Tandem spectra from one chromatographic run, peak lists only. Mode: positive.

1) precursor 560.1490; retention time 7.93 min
# Product m/z,I(rel) %
58.9805,3.5
94.8783,4.6
107.9667,22.9
110.0712,5.1
149.0116,6.2
247.0470,5.2
250.9357,6.2
279.0726,24.8
280.0764,4.7
288.9206,24.5
315.2612,5.2
321.0844,31.1
321.1174,5.4
347.1001,42.5
348.1025,6.4
365.1107,48.0
385.9639,6.3
405.1039,49.6
406.1085,7.6
417.9356,7.1
423.1158,8.3
461.1313,8.4
468.8083,5.9
479.1427,100.0
480.1454,18.4
542.1364,22.8

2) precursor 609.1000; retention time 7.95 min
# Product m/z,I(rel) %
144.0702,3.4
196.0829,13.7
197.0858,4.0
219.0537,19.9
222.0969,6.9
239.0952,14.1
240.1081,100.0
241.1113,58.3
242.1133,6.8
265.1060,4.3
285.0086,5.0
299.0609,7.9
355.0675,36.4
471.0438,4.1
479.1449,8.4
488.8031,5.2
507.0698,4.2

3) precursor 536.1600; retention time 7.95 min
# Product m/z,I(rel) %
72.0816,5.0
91.0578,7.2
107.9668,21.2
136.0613,22.5
149.0451,4.6
167.0545,28.8
239.0928,5.9
250.8428,4.9
281.0508,5.1
282.9037,4.6
299.0602,100.0
300.0605,31.0
302.9272,5.0
303.0042,24.3
321.0161,21.1
344.9746,14.3
359.0285,5.9
386.9564,4.6
404.8487,5.0
404.9696,26.6
415.0342,19.7
421.8391,19.1
421.9564,29.5
439.9721,6.1
446.8567,4.7
449.9532,5.5
450.8212,7.4
466.8099,6.3
467.8002,8.0
468.8015,4.8
472.8038,5.8
473.7956,6.1
485.8116,7.6
488.8036,4.8
495.7957,16.1
506.8168,4.8

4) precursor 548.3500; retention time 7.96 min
# Product m/z,I(rel) %
90.9772,3.9
102.0913,7.8
110.0716,4.1
136.0616,2.4
157.0829,23.4
220.9345,4.8
282.9036,5.0
350.8948,3.7
404.9695,5.5
413.2650,7.6
428.8512,8.6
461.8256,2.1
463.1767,12.0
465.1939,4.4
481.1878,15.3
482.1912,2.5
485.3568,100.0
486.3589,30.7

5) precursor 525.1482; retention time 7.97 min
# Product m/z,I(rel) %
107.9671,6.9
131.0010,12.9
149.0117,17.7
157.0827,3.6
229.0384,8.3
247.0473,16.5
261.0639,13.7
279.0738,57.2
288.9201,3.3
297.0841,3.3
303.0735,17.5
321.0844,73.0
322.0873,9.4
329.0884,3.6
333.0848,23.2
339.0952,3.5
344.0993,3.4
347.0994,48.7
348.1035,7.2
351.0953,22.4
363.0939,21.0
365.1107,46.2
366.1135,8.1
387.0959,6.5
392.8594,7.1
405.1053,46.9
406.1066,8.6
419.1191,10.1
423.1166,3.8
461.1296,54.3
462.1333,16.2
479.1414,100.0
480.1442,22.6
481.1559,11.5
485.3565,16.4
486.3617,4.2

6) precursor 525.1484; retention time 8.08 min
# Product m/z,I(rel) %
102.0914,9.7
107.9669,3.3
131.0013,7.5
149.0115,15.6
157.0828,6.4
229.0377,3.2
247.0469,10.1
261.0638,6.1
279.0739,33.2
288.9208,5.9
297.0848,5.8
302.1940,4.9
303.0741,12.4
321.0843,57.1
322.0873,6.2
333.0844,14.3
339.0944,6.7
347.0992,31.7
351.0946,17.8
363.0948,11.8
365.1104,37.1
366.1122,7.3
387.0947,5.9
405.1054,34.8
406.1082,7.0
419.1211,6.9
423.1154,5.9
461.1315,40.3
462.1353,10.7
479.1419,67.5
480.1464,17.4
481.1542,5.5
485.3569,100.0
486.3601,51.2
487.3622,28.3
488.3629,7.0

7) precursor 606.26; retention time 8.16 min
# Product m/z,I(rel) %
92.0463,3.5
107.9667,7.0
196.0817,3.7
220.9345,2.3
232.9278,2.2
234.2189,2.0
236.0437,2.0
238.0926,17.1
240.1081,100.0
241.1111,10.7
282.9018,2.9
350.8894,17.6
367.8812,3.3
380.1863,2.0
397.8837,2.7
404.9670,3.0
412.8620,2.9
480.8430,4.4
486.7924,2.4
486.9219,6.8
496.7774,2.3
496.8354,2.5
496.9058,2.5
514.9177,20.7
522.9022,2.9
524.7798,4.2
536.7789,2.7
548.7851,3.0
560.7742,3.6
566.7959,8.9

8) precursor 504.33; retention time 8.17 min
# Product m/z,I(rel) %
90.9773,4.9
102.0919,5.4
107.9672,2.6
157.0831,2.5
220.9346,5.6
232.9275,5.6
282.9048,5.6
288.9220,4.2
350.8919,26.0
370.8830,5.6
388.8434,6.3
388.8924,5.7
390.9803,5.3
392.8575,5.4
400.8610,3.1
408.9896,5.6
414.8414,2.5
416.8380,7.9
422.8239,2.4
427.8182,2.1
428.8526,22.3
433.8311,2.0
434.8478,6.6
439.8216,2.6
441.3307,100.0
442.3343,32.1
446.8633,20.8
457.8225,4.9
464.8723,5.3
466.9537,5.5

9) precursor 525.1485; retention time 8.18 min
# Product m/z,I(rel) %
107.9666,3.5
131.0012,10.2
149.0117,16.6
157.0830,3.4
229.0368,8.4
247.0481,16.7
261.0628,12.3
279.0737,53.8
280.0766,3.2
288.9207,8.6
297.0846,6.9
302.0898,3.6
303.0729,15.2
321.0844,62.8
322.0876,8.6
333.0847,21.8
335.1001,3.7
339.0942,7.1
344.0999,3.4
347.0993,49.3
348.1035,6.7
351.0941,22.1
352.0963,3.6
363.0939,8.7
365.1101,52.1
366.1125,6.0
387.0944,6.0
405.1050,39.3
406.1079,9.6
419.1203,9.9
423.1147,6.2
461.1308,54.4
462.1341,13.8
479.1414,100.0
480.1451,19.7
485.3539,7.3

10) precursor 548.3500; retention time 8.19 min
# Product m/z,I(rel) %
90.9770,3.1
110.0712,5.8
157.0829,37.0
219.0530,3.3
220.9337,3.0
282.9038,6.6
350.8903,16.3
404.9658,12.9
412.8574,3.1
413.2633,15.5
414.2665,2.7
416.8394,3.0
428.8507,15.8
446.8613,3.2
454.8268,10.2
461.8300,6.0
462.8184,2.8
463.1772,23.1
464.1815,3.1
466.9438,5.5
467.8040,2.7
469.7905,2.5
470.8549,2.4
472.8293,7.0
472.9544,8.9
477.8072,2.7
478.8039,2.9
479.8433,2.5
480.8319,9.0
481.1882,17.1
482.1920,2.4
485.1590,2.6
485.2866,3.6
485.3566,100.0
486.3604,33.1
496.8153,2.5

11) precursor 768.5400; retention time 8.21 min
# Product m/z,I(rel) %
102.0912,66.1
107.9667,7.4
125.1481,5.1
157.0826,6.6
184.1680,5.8
282.9776,6.0
288.9159,5.7
302.1963,9.6
350.8902,5.5
370.1476,5.8
376.4205,5.4
377.3443,5.9
385.2667,30.0
386.2697,8.2
446.2934,5.4
467.3455,29.7
468.3511,6.0
482.3237,5.6
524.0993,4.9
585.3675,19.9
768.5357,100.0

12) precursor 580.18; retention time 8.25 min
# Product m/z,I(rel) %
84.0447,2.2
102.0551,2.1
107.9672,2.4
110.0714,4.1
120.0804,8.2
140.0679,24.6
303.0062,2.3
368.8856,2.7
388.9808,23.0
406.9929,14.4
410.8440,5.4
428.8519,64.3
429.8504,9.5
446.8621,57.5
447.8607,9.9
448.9513,5.5
451.8683,7.0
463.1760,24.7
464.1837,4.6
464.8717,12.1
466.8214,5.1
466.9577,49.5
467.9590,10.5
469.8759,5.2
484.9676,11.9
495.2027,100.0
496.2056,24.8

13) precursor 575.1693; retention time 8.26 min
# Product m/z,I(rel) %
92.0457,5.0
107.9674,6.5
131.0016,2.8
149.0121,8.9
157.0834,7.2
232.9288,6.5
247.0493,7.7
250.9378,3.2
261.0633,3.6
279.0735,31.5
280.0778,2.8
297.0866,2.7
303.0736,8.9
321.0839,34.0
333.0858,3.6
344.1027,3.1
347.0997,44.0
348.1024,9.5
351.0965,8.7
362.8867,6.4
363.0959,6.6
365.1106,47.6
366.1135,4.0
387.0944,3.8
405.1049,48.1
406.1106,9.8
423.1169,8.7
461.1339,12.9
462.1363,2.7
479.1418,100.0
480.1440,24.2
481.1443,4.0
506.8236,9.0
507.8216,2.8
542.1377,23.7
543.1427,10.0

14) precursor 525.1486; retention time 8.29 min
# Product m/z,I(rel) %
102.0914,7.4
131.0013,10.6
149.0116,19.9
157.0827,4.4
215.0218,6.0
229.0370,8.1
247.0479,16.8
261.0632,11.0
279.0739,56.0
280.0779,5.3
297.0866,5.4
302.0894,5.7
303.0727,15.5
321.0843,65.3
322.0878,8.9
333.0840,19.8
335.0984,3.8
339.0947,7.5
344.0993,7.7
347.0999,52.4
348.1027,9.4
351.0946,22.4
363.0946,9.5
365.1104,58.0
366.1139,7.7
375.0951,4.1
387.0932,9.1
388.1320,5.4
405.1049,51.8
406.1079,9.2
419.1208,11.7
423.1156,5.7
461.1309,64.5
462.1342,15.6
479.1418,100.0
480.1446,25.5

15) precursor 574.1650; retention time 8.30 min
# Product m/z,I(rel) %
92.0457,4.9
107.9667,10.6
131.0015,2.3
149.0113,6.8
157.0833,3.7
232.9266,3.2
247.0490,6.7
250.9373,3.4
261.0648,3.3
279.0739,27.6
302.0897,2.7
303.0746,7.0
321.0843,31.6
333.0831,2.7
339.0957,3.1
347.0995,36.3
348.1038,3.6
351.0971,2.6
362.8847,9.4
363.0937,9.1
365.1102,42.0
366.1136,6.9
380.8954,7.4
387.0936,2.4
388.1275,3.1
405.1052,51.9
406.1083,6.5
419.1183,3.2
423.1155,9.7
461.1298,10.8
479.1414,100.0
480.1468,18.7
488.8060,3.1
506.8174,14.1
542.1365,26.0
543.1420,3.8

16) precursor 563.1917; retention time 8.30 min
# Product m/z,I(rel) %
86.0967,2.1
92.0388,2.7
107.9670,4.1
110.0715,2.7
157.0827,2.2
236.0427,2.8
384.9606,2.2
402.9687,2.3
404.8522,9.6
404.9666,27.4
405.1103,2.3
405.9731,2.6
422.9816,2.1
432.9645,2.1
463.1762,34.2
464.1813,2.2
466.9624,3.5
469.9374,2.4
471.8161,7.4
485.1630,2.6
489.9410,2.2
495.2027,100.0
496.2058,25.3
500.7945,2.4
500.9382,2.7
503.3457,2.1
526.9117,3.0

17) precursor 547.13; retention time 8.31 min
# Product m/z,I(rel) %
77.9726,2.3
84.0445,2.1
86.0969,4.6
90.9770,5.2
107.9668,4.4
110.0714,10.2
112.8732,2.6
129.1020,3.4
157.0829,100.0
158.0866,3.4
219.0525,6.1
220.9328,3.4
236.0433,2.4
282.9042,10.6
303.0054,3.5
342.9984,4.0
350.8917,10.9
370.9927,3.9
398.7063,2.9
404.9678,34.5
413.2653,27.4
414.2697,3.4
426.8295,4.4
428.8500,16.7
432.9630,3.8
434.9355,3.1
446.8605,5.0
452.9478,5.1
454.8256,12.5
463.1775,27.6
466.9493,3.6
472.9538,12.0
476.8041,4.2
477.8105,3.3
485.3556,48.6
494.8130,3.5

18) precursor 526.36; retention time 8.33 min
# Product m/z,I(rel) %
102.0914,100.0
103.0948,6.3
107.9669,11.9
123.1164,12.1
128.1069,5.4
131.0010,5.4
144.1014,4.9
149.0118,10.6
157.0836,11.7
184.1692,5.5
220.9346,5.2
247.0485,9.8
261.0639,7.0
279.0735,28.5
284.1853,9.4
303.0739,8.8
321.0845,38.1
322.0892,7.4
333.0827,10.0
334.7262,8.0
347.0999,29.5
348.1019,6.7
351.0934,11.2
363.0943,5.7
365.1107,25.0
375.7656,5.6
387.0959,4.9
405.1051,30.3
406.1068,5.3
419.1205,7.5
461.1312,34.4
462.1349,8.7
479.1426,50.2
480.1428,12.1
481.1443,4.9
526.3591,35.6

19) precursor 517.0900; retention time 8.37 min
# Product m/z,I(rel) %
70.0657,2.8
72.0813,3.6
86.0968,3.3
107.9669,11.5
129.1019,2.5
157.0830,11.5
167.0544,2.8
219.0521,3.4
232.9269,3.7
236.0429,2.8
267.9275,9.7
299.0597,6.3
303.0042,13.2
321.0158,10.8
335.1138,3.4
338.0049,8.5
353.1247,9.9
354.9949,2.9
373.0075,3.5
380.8948,3.6
384.9595,8.8
387.9829,16.5
402.8414,6.3
402.9682,3.2
404.8460,2.3
404.9693,7.3
407.8274,3.5
408.0835,100.0
409.0866,20.0
428.8394,20.6
429.8404,7.9
430.8306,5.0
446.8512,13.5
447.8521,2.5
448.8478,2.4
452.8232,2.7

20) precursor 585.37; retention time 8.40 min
# Product m/z,I(rel) %
70.0658,1.5
84.0811,1.9
86.0967,1.3
90.9773,1.3
102.0914,47.7
107.9668,4.9
120.0805,1.9
123.1168,2.2
157.0831,6.6
166.1577,1.2
184.1688,2.4
202.1065,15.6
282.9026,1.9
284.1840,19.1
285.1891,1.5
302.1967,2.6
303.0042,1.6
305.6908,1.2
338.0042,1.4
370.9915,8.2
385.2693,11.2
402.2122,7.5
404.9698,2.1
408.0835,4.7
410.6691,1.2
427.9767,1.4
431.8476,1.7
432.8468,1.5
450.8537,1.8
454.8265,2.1
467.3456,6.6
468.3529,1.4
472.8375,1.2
485.3561,4.8
568.8323,1.8
585.3723,100.0

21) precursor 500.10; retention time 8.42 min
# Product m/z,I(rel) %
72.0811,3.9
107.9667,6.6
157.0829,12.8
232.9273,11.3
236.0426,2.4
250.9379,10.5
303.0058,7.4
319.9946,3.9
321.0170,6.6
338.0061,15.6
342.9972,15.3
363.0976,2.3
370.9918,23.9
391.0932,32.4
392.1026,6.7
406.0594,3.9
408.0835,100.0
409.0849,14.8
430.8457,2.2

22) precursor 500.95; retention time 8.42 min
# Product m/z,I(rel) %
86.0966,4.7
107.9667,6.6
157.0829,25.8
232.9273,18.5
250.9380,13.4
303.0055,12.5
319.9956,4.8
321.0166,13.5
338.0055,17.3
342.9973,30.2
344.0313,2.1
363.0990,4.8
370.9921,42.1
387.9814,2.6
391.0942,29.7
392.0985,6.6
406.0580,6.8
408.0834,100.0
409.0865,17.6
410.0851,5.6
454.8255,4.5
499.3710,2.0

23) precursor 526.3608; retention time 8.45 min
# Product m/z,I(rel) %
90.9774,2.8
92.0462,2.9
102.0914,100.0
107.9668,17.5
123.1164,7.9
144.1008,2.8
157.0829,18.1
184.1685,3.3
220.9341,8.6
236.0429,3.8
254.0526,2.9
258.0263,2.9
279.0731,9.0
288.9199,14.5
302.1941,6.3
305.9120,6.4
321.0845,10.3
333.0845,2.8
334.7254,3.8
347.1016,7.6
365.1102,9.3
375.7661,23.6
376.2657,11.4
385.2696,6.9
393.2971,3.2
405.1036,8.3
421.9617,3.6
435.2822,3.1
438.8492,2.8
439.9721,6.2
457.8053,7.2
461.1317,14.5
467.3461,3.0
479.1405,33.4
480.1448,11.5
526.3590,79.9

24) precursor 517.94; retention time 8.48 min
# Product m/z,I(rel) %
70.0657,4.2
72.0810,3.0
86.0967,6.6
91.0575,3.3
92.0399,4.2
107.9668,9.7
157.0831,12.2
167.0555,8.5
219.0519,2.7
267.9284,12.8
299.0605,27.2
303.0052,21.6
319.9954,2.7
321.0162,17.9
338.0050,9.4
353.1282,3.3
359.9883,2.7
373.0062,2.8
384.9581,11.6
387.9825,25.4
402.8454,3.6
402.9679,2.8
404.9669,37.4
407.8234,2.8
408.0833,100.0
409.0875,19.0
410.0847,3.7
415.0376,2.8
424.8298,3.1
428.8402,8.7
429.8397,8.4
430.8363,9.8
446.8478,3.2
447.8515,2.8
448.8459,3.3
452.8214,2.4

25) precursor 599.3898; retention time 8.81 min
# Product m/z,I(rel) %
84.0810,3.4
86.0968,2.0
102.0914,80.4
103.0943,3.3
123.1165,8.4
128.1068,3.2
166.1590,3.0
184.1690,8.9
202.1073,3.5
216.1222,41.4
217.1263,3.7
298.2000,25.3
299.2043,4.1
302.1951,8.6
303.1983,1.8
385.2680,21.2
386.2716,4.9
416.2260,8.9
417.2288,1.8
467.3463,4.6
599.3878,100.0

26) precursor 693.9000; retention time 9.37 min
# Product m/z,I(rel) %
120.0809,7.7
129.1020,20.5
173.0909,22.6
203.1016,48.3
231.0965,100.0
245.1852,8.8
256.1282,11.9
287.1693,11.3
312.1886,7.6
314.1338,37.0
327.1644,20.5
332.1437,30.1
367.1602,9.7
385.1684,41.3
403.1816,9.9
438.1925,9.0
468.2064,23.8
471.2893,19.8
486.2193,10.6
497.3038,32.4
501.3355,23.8
521.2340,9.4
539.2470,38.6
540.2454,8.4
557.2547,34.8
563.2986,8.0
568.3415,38.1
569.3440,11.7
575.2600,10.2
584.7474,8.1
602.3795,9.7
602.7619,8.1
612.7416,7.7
618.7609,11.4
681.4299,48.8
682.4321,8.5

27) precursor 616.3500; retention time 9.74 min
# Product m/z,I(rel) %
86.0966,3.0
350.8904,2.2
614.3417,100.0
616.3464,11.3

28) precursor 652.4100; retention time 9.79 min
# Product m/z,I(rel) %
72.0813,2.7
86.0967,6.2
87.0443,12.9
89.0600,100.0
90.0633,3.4
92.0398,2.3
107.0702,4.3
130.0856,2.5
131.0700,6.4
133.0856,75.5
134.0887,6.2
175.0960,3.1
177.1116,17.5
178.1153,2.7
221.1373,2.1

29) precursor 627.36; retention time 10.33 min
# Product m/z,I(rel) %
92.0461,11.5
107.9676,4.2
120.0808,9.3
137.9184,4.1
180.1696,4.2
235.7490,4.2
288.9202,16.2
488.8127,4.8
505.4393,6.2
533.4425,4.8
533.7896,4.8
535.7629,7.3
552.2250,5.1
625.3080,5.4
627.3561,100.0

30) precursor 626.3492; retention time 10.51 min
# Product m/z,I(rel) %
120.0802,21.4
133.0859,5.0
152.1702,2.7
153.1018,2.7
233.1668,2.8
253.1177,4.9
254.1194,2.6
303.8395,2.8
372.1417,3.6
448.8344,4.9
466.8269,3.3
473.9371,3.1
474.8291,3.6
489.8403,3.9
505.7961,3.6
506.8267,5.6
514.7909,3.0
515.7987,2.8
538.9731,3.7
547.2567,3.7
551.7991,4.8
563.7813,3.0
626.3483,100.0

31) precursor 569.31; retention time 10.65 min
# Product m/z,I(rel) %
86.0967,9.6
89.9511,1.4
107.9668,9.0
136.0911,1.4
350.8912,3.0
390.8495,1.7
454.8292,2.0
459.8024,2.4
460.8043,2.0
464.9324,2.0
478.8080,1.7
483.8130,3.0
494.8201,14.0
500.8040,1.6
506.8167,6.9
532.7026,1.6
569.3128,100.0

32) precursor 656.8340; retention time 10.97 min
# Product m/z,I(rel) %
92.0387,3.2
107.9668,7.4
120.0809,5.3
128.1067,22.6
130.0859,100.0
131.0893,8.9
136.0753,16.8
156.1013,14.6
156.1380,2.7
186.1052,6.7
230.0948,3.8
280.1100,3.5
285.1549,12.3
288.9204,6.5
293.1487,10.8
339.1839,42.3
340.1864,6.5
350.8911,10.1
418.8781,6.7
420.2215,17.2
432.2421,4.2
435.8669,3.8
448.2161,17.4
449.2177,3.0
450.2516,18.8
451.2532,2.9
519.2701,3.0
537.2815,13.2
538.2858,4.0
545.7787,2.5
546.7689,3.2
560.2719,2.8
564.7781,3.9
565.2434,2.8
565.7635,3.6
577.2872,2.6

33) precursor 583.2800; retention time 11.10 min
# Product m/z,I(rel) %
86.0966,3.8
107.9669,2.8
466.8202,3.5
581.2752,100.0
583.2813,20.8

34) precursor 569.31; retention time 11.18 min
# Product m/z,I(rel) %
86.0968,8.1
107.9667,13.2
328.9936,1.6
350.8916,3.6
438.8321,3.7
454.8274,3.7
456.8341,1.8
459.8027,2.3
460.8134,2.3
472.8438,2.6
476.8052,2.8
477.8198,1.9
482.8155,2.7
486.3021,2.1
494.8188,13.5
495.8214,2.8
506.8141,8.8
545.7256,1.9
567.3293,8.0
569.3121,100.0

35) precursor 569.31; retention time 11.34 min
# Product m/z,I(rel) %
86.0966,6.8
92.0397,8.3
107.9667,15.5
157.0824,2.1
271.3387,1.7
282.8980,1.5
294.2533,1.9
300.9108,2.4
350.8921,3.9
438.8355,2.5
454.8255,7.7
460.8106,2.8
464.9344,2.7
483.8115,3.4
494.8199,13.5
506.8201,8.3
529.8343,1.9
569.3121,100.0

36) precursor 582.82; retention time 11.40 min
# Product m/z,I(rel) %
70.0659,3.0
72.0814,3.4
86.0605,2.9
86.0968,6.4
107.9669,13.9
120.0803,3.1
232.9269,3.1
282.9052,4.6
299.6727,2.9
339.0591,3.1
421.8372,3.4
466.8226,17.3
468.8199,3.6
581.2747,100.0

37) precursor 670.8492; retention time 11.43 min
# Product m/z,I(rel) %
107.9670,3.6
117.0269,2.1
130.0859,51.2
136.0755,3.1
156.1374,20.0
184.1326,12.9
186.1055,3.6
285.1546,4.3
339.1834,32.9
340.1868,4.9
420.2223,9.7
448.2177,9.2
450.2516,9.4
454.8297,2.1
474.8311,4.6
511.8083,11.7
512.8147,2.4
518.8137,2.2
520.7993,2.4
537.2842,12.2
539.8049,3.0
577.2964,2.4
580.7762,2.9
586.2349,2.4
669.3272,100.0

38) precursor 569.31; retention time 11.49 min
# Product m/z,I(rel) %
86.0966,3.0
92.0462,5.6
97.0602,1.8
98.8787,1.7
104.1130,1.5
107.9668,18.1
282.9069,2.1
350.8918,3.4
397.8915,2.2
438.8277,3.9
454.8257,3.5
460.8086,2.3
475.8053,2.7
483.8099,2.3
488.8083,2.7
494.8196,18.4
495.8251,1.9
496.8284,2.2
500.8060,2.2
506.8163,9.2
522.8153,2.0
567.2989,3.4
569.3120,100.0

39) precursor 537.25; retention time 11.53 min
# Product m/z,I(rel) %
71.0962,1.5
86.0968,1.8
90.9767,5.9
91.0575,1.4
107.9668,19.7
149.0438,2.3
167.0548,7.8
168.0547,1.4
220.9346,2.3
232.9254,2.0
282.9040,21.1
284.9192,2.2
285.2412,2.0
299.0602,19.7
300.0603,8.2
300.9135,13.5
301.0574,2.5
302.9285,5.5
303.0046,2.1
308.8573,1.7
344.9747,2.7
350.8879,3.1
353.3462,1.5
359.0275,2.4
380.8925,1.8
382.8662,2.6
404.9762,2.0
415.0349,3.2
416.0378,2.5
421.8402,6.0
421.9574,2.7
428.8470,6.3
446.8640,2.1
466.8199,3.1
468.8217,1.7
537.2496,100.0

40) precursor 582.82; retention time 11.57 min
# Product m/z,I(rel) %
70.0657,3.9
86.0967,6.7
89.0599,3.0
90.9771,3.8
107.9667,8.2
115.9991,3.2
172.8683,3.5
193.0881,3.9
207.0885,3.7
232.9269,4.0
282.9040,8.5
362.8872,4.6
455.1804,4.0
466.8188,20.1
467.8257,5.7
468.8163,6.0
484.8265,7.5
494.8157,4.8
581.2749,100.0

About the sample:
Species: Nostoc punctiforme
Mass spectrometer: Q Exactive
Preparation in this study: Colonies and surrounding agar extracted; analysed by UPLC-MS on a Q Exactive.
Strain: ATCC 29133 (PCC 73102)
Extract: colony and surrounding agar
Genotype: pks2 knockout
Data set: Nostoc punctiforme ATCC 29133
